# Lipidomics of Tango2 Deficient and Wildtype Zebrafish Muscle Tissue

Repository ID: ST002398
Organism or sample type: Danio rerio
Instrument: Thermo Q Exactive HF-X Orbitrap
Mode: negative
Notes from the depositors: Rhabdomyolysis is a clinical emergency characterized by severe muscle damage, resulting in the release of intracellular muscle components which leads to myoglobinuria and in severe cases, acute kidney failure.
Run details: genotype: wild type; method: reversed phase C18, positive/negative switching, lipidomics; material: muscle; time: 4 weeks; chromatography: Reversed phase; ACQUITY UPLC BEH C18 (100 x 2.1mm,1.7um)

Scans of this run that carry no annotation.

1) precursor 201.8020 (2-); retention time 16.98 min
Major [over 20%]	159.8933; 164.8357; 166.8327; 201.8019
Minor [up to 20%]	141.8676; 155.8863; 158.8927; 160.8923; 218.9063; 219.8459

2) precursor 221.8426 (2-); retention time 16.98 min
Major [over 20%]	162.8386; 221.8425
Minor [up to 20%]	99.9248; 118.8989; 121.0287; 145.8985; 154.9916; 161.8935; 176.8372; 186.8724; 189.8890; 203.8320; 204.8836; 218.9058

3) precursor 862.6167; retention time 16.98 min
Major [over 20%]	69.8892; 213.0155; 517.8361; 670.4606

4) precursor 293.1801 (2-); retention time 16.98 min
Major [over 20%]	96.9592; 293.1797
Minor [up to 20%]	60.7191; 82.4514; 108.8868; 162.8388; 216.3853; 233.0040; 242.9889; 244.9836; 249.1862; 252.9909; 272.9962; 301.7038

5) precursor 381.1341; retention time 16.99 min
Major [over 20%]	381.1342
Minor [up to 20%]	87.9257; 96.9591; 154.0530; 160.8411; 208.0751; 240.0656; 300.9885; 320.9977; 340.9879; 360.9956

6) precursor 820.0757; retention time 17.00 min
Major [over 20%]	215.9106; 215.9370; 820.0784
Minor [up to 20%]	109.9350; 201.0939; 266.9266; 268.2867; 752.0214

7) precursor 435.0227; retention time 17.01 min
Major [over 20%]	435.0233
Minor [up to 20%]	179.1113; 219.0240; 265.3130; 301.7023; 327.0050; 347.0129; 367.0187; 374.9951; 395.0047; 415.0208

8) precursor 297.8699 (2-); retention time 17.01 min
Major [over 20%]	219.8455; 246.8692; 260.8850; 261.8930
Minor [up to 20%]	60.9430; 125.8729; 134.8941; 183.0125; 201.8359; 220.8536; 228.9038; 242.9194; 297.8712; 301.6555

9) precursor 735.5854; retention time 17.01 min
Major [over 20%]	216.9906
Minor [up to 20%]	374.4005; 552.5538; 659.1585

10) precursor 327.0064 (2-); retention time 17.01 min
Major [over 20%]	306.9995; 327.0060
Minor [up to 20%]	60.6746; 60.6777; 65.7294; 72.2073; 183.0109; 200.8518; 216.9866; 218.9867; 250.9930; 266.9889; 278.9854; 286.9905

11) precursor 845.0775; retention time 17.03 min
Major [over 20%]	86.0963; 219.0689; 290.1608; 845.0792

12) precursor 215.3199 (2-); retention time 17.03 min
Major [over 20%]	125.8724; 157.8627
Minor [up to 20%]	60.5912; 116.9951; 126.8802; 128.9951; 153.1281; 159.0428; 166.9921; 182.8588; 194.9873; 195.0058; 197.1184; 219.0911

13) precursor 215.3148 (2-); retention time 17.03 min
Major [over 20%]	125.8725; 157.8625; 182.8596; 194.9878
Minor [up to 20%]	126.8807; 128.9952; 159.0425; 164.9959; 166.9930; 170.8709; 171.1023; 195.0060; 219.0544; 219.0831

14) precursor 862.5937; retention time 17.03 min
Major [over 20%]	60.9408; 100.8955; 213.0149; 621.7730; 701.9495; 724.1266

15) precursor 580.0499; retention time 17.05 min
Major [over 20%]	580.0502
Minor [up to 20%]	55.0297; 55.9853; 191.8929; 367.0349; 471.0275; 478.2179; 491.0479; 511.0573; 559.0376; 560.0425

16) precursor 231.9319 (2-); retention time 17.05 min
Major [over 20%]	84.9376; 99.9248; 100.9327; 115.9198; 116.9276; 127.8695; 129.9357; 142.9433; 143.9514; 144.9231; 175.9414; 186.9341; 187.9417; 215.5587

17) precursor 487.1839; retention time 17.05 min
Major [over 20%]	73.0397; 259.1068; 487.1837
Minor [up to 20%]	70.8968; 85.0401; 173.0587; 219.0737; 219.0998; 426.9843; 467.0050

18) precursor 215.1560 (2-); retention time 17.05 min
Major [over 20%]	125.8724; 157.8622; 182.8596; 194.9878
Minor [up to 20%]	60.6226; 126.8807; 127.8699; 128.9955; 159.0426; 166.9924; 170.8708; 195.0074; 218.0836; 218.1096

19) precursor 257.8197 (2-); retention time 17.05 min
Major [over 20%]	219.8454; 221.8424
Minor [up to 20%]	203.8312; 218.0772; 257.8197

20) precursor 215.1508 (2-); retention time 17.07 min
Major [over 20%]	125.8724; 157.8625; 182.8591; 194.9877
Minor [up to 20%]	122.8936; 126.8806; 128.9953; 153.1278; 159.0428; 166.9917; 170.8707; 195.0064; 197.1174; 219.0829

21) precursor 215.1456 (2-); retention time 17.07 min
Major [over 20%]	125.8725; 157.8625; 166.9924; 182.8595; 194.9877
Minor [up to 20%]	60.9417; 116.9952; 122.8940; 128.9956; 153.1281; 159.0427; 195.0065; 197.1191; 219.0660

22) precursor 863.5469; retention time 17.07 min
Major [over 20%]	175.1187; 175.7943; 213.0141; 218.1252; 218.1516; 358.9077; 435.0205; 752.4913

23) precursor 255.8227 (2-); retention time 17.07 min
Major [over 20%]	219.8455
Minor [up to 20%]	112.9846; 201.8346; 215.7332; 217.8503; 255.8231

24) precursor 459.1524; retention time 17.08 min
Major [over 20%]	245.0907; 459.1507
Minor [up to 20%]	160.8427; 230.7899; 438.9875

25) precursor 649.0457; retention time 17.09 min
Major [over 20%]	649.0463
Minor [up to 20%]	55.0188; 60.9472; 64.0116; 213.0154; 215.0012; 215.0218; 347.0117; 367.0181; 387.0255; 435.0223; 580.0540; 629.0358

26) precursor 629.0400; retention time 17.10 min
Major [over 20%]	629.0398
Minor [up to 20%]	60.9430; 60.9461; 95.8821; 111.9192; 214.9533; 214.9812; 215.0154; 215.0461; 215.0765; 345.1792; 481.0152; 609.0327

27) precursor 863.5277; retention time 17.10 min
Major [over 20%]	179.9303; 213.0146; 231.2872; 526.4432; 686.7079

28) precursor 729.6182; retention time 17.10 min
Major [over 20%]	60.0797; 60.9395; 169.9111; 222.1652; 367.8262; 509.1677; 702.4375

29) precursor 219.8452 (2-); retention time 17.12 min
Major [over 20%]	160.8416; 219.8456
Minor [up to 20%]	60.9438; 129.8668; 143.8984; 158.8859; 159.8936; 160.8916; 161.8565; 177.9024; 184.8757; 187.8893; 201.8343; 202.8868

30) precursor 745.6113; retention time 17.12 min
Major [over 20%]	60.9443; 281.2492; 619.2244; 702.1165

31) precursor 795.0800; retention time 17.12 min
Major [over 20%]	215.2554; 795.0818
Minor [up to 20%]	175.1043; 215.2303; 491.4884; 624.9333; 657.8718

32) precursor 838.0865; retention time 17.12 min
Major [over 20%]	60.9386; 60.9417; 81.0369; 86.1104; 221.0640; 283.2671; 301.7049; 702.3918; 838.0857

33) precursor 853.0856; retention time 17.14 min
Major [over 20%]	301.7023; 853.0895
Minor [up to 20%]	60.9426; 60.9454; 125.9228; 128.0151; 213.0145; 336.2248; 457.6954; 701.5795

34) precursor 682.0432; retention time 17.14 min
Major [over 20%]	213.0145; 215.9447; 453.0340; 682.0430
Minor [up to 20%]	143.0110; 196.0903; 199.9626; 239.0117; 301.7058; 301.7790; 333.3781; 340.8475; 650.0563; 678.0917

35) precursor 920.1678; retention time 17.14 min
Major [over 20%]	81.9662; 218.9809; 665.8401; 811.0215; 832.5388; 920.1644
Minor [up to 20%]	465.9498

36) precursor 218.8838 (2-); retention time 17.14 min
Major [over 20%]	158.8930; 160.8418; 170.9873; 174.9896; 178.9931; 190.9931; 198.9823; 199.0002
Minor [up to 20%]	60.5932; 132.9901; 154.9920; 157.8846; 159.8934; 175.0377

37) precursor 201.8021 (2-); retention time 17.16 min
Major [over 20%]	159.8934; 164.8357; 166.8328; 201.8020
Minor [up to 20%]	141.8677; 155.8864; 158.8925; 160.8924; 217.4687; 219.8455

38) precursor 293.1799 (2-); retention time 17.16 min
Major [over 20%]	96.9592; 293.1798
Minor [up to 20%]	162.8391; 164.8354; 178.9923; 217.4434; 217.4736; 217.5094; 233.0036; 249.1501; 252.9872; 264.9897; 272.9976; 301.6544

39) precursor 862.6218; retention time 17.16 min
Major [over 20%]	213.0139; 248.2901; 300.3195

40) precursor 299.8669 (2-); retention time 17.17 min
Major [over 20%]	112.9847; 219.8457; 221.8425; 248.8666; 261.8930; 262.8816; 263.8901
Minor [up to 20%]	68.9948; 187.9411; 218.0161; 228.9022; 242.9196; 246.8694; 260.8857

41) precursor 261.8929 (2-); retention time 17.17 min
Major [over 20%]	160.8416; 219.8455; 223.8394; 228.9028; 246.8693; 261.8930
Minor [up to 20%]	99.9248; 153.8682; 202.8875; 210.8920; 217.9980; 225.7980; 242.9191; 243.8083

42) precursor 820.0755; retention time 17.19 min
Major [over 20%]	215.9251; 820.0774
Minor [up to 20%]	91.9863; 113.8706; 190.0124; 240.8933; 276.1187; 313.0520; 430.9137; 604.9580

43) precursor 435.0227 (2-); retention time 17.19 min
Major [over 20%]	435.0235
Minor [up to 20%]	60.5959; 92.3704; 218.9077; 222.4965; 306.9974; 327.0056; 328.9843; 347.0128; 367.0195; 374.9873; 395.0065; 398.5703; 415.0217

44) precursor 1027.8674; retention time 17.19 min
Major [over 20%]	75.9232; 116.0652; 353.2417; 452.0772; 472.4497; 549.1671; 740.8085; 764.9404; 825.2936; 924.8888

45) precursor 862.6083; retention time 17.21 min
Major [over 20%]	87.9710; 213.0139

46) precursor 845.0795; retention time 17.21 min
Major [over 20%]	60.4660; 60.6530; 145.2776; 197.4059; 217.3965; 217.4231; 233.4244; 301.7064; 845.0748

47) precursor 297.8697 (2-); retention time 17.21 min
Major [over 20%]	219.8455; 246.8694; 260.8849; 261.8928
Minor [up to 20%]	60.5864; 125.8724; 134.8938; 210.8936; 219.2772; 224.9082; 228.9028; 242.9193; 260.9134; 297.8694

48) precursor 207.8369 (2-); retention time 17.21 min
Major [over 20%]	125.8724; 127.8695; 159.8595; 162.8385; 163.8465
Minor [up to 20%]	60.5826; 157.8626; 161.8851; 164.8944; 176.8591; 207.8386; 219.2772

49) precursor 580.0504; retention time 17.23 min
Major [over 20%]	580.0504
Minor [up to 20%]	59.9674; 154.9057; 212.0498; 367.0363; 491.0480; 559.0353; 560.0420

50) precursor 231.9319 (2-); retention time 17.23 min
Major [over 20%]	84.9376; 99.9249; 100.9328; 115.9199; 116.9278; 127.8695; 129.9356; 142.9434; 143.9514; 144.9229; 175.9415; 186.9341; 187.9417; 215.5779

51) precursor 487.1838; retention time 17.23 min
Major [over 20%]	73.0398; 217.0131; 259.1071; 487.1834
Minor [up to 20%]	85.0397; 102.0299; 173.0579; 216.9866; 426.9913

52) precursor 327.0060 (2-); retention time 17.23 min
Major [over 20%]	327.0060
Minor [up to 20%]	60.5836; 100.8729; 128.8438; 175.8944; 180.5771; 219.3371; 219.3619; 226.3868; 240.0376; 240.9891; 278.9875; 286.9917; 307.0026

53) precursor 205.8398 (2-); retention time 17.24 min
Major [over 20%]	125.8725; 157.8625; 160.8416; 161.8495
Minor [up to 20%]	123.8770; 159.8842; 162.0171; 162.8929; 164.8948; 174.8608; 205.8404; 219.3203; 219.3456

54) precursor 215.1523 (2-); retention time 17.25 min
Major [over 20%]	125.8724; 157.8625; 182.8600; 194.9871
Minor [up to 20%]	116.9949; 122.8933; 126.8799; 128.9948; 153.1280; 159.0422; 166.9928; 195.0068; 197.1188; 219.0830

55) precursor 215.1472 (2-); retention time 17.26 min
Major [over 20%]	125.8724; 157.8626; 182.8599; 194.9877
Minor [up to 20%]	60.7846; 116.9953; 126.8805; 127.8696; 128.9954; 153.1280; 159.0426; 166.9923; 195.0063; 197.1185

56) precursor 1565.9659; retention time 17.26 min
Major [over 20%]	218.0915; 305.9081
Minor [up to 20%]	212.6905; 228.8667; 262.8397

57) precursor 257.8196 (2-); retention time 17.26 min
Major [over 20%]	219.8455; 221.8424
Minor [up to 20%]	99.9244; 203.8318; 216.9894; 218.0785; 257.8202

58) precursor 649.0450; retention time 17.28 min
Major [over 20%]	649.0462
Minor [up to 20%]	60.9459; 60.9491; 213.0145; 215.0065; 215.0328; 301.7061; 367.0193; 387.0232; 435.0232; 435.0857; 436.0291; 580.0510; 629.0377

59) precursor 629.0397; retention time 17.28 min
Major [over 20%]	629.0394
Minor [up to 20%]	218.9650; 218.9907; 259.2339; 262.2333; 301.6995; 395.1736; 432.3326; 488.9941; 609.0341

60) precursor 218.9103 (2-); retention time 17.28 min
Major [over 20%]	158.8927; 160.8416; 174.9888; 178.9922; 198.9821; 198.9999; 215.3068
Minor [up to 20%]	129.8669; 132.9901; 142.8978; 157.8856; 170.9871; 186.8885; 190.9922
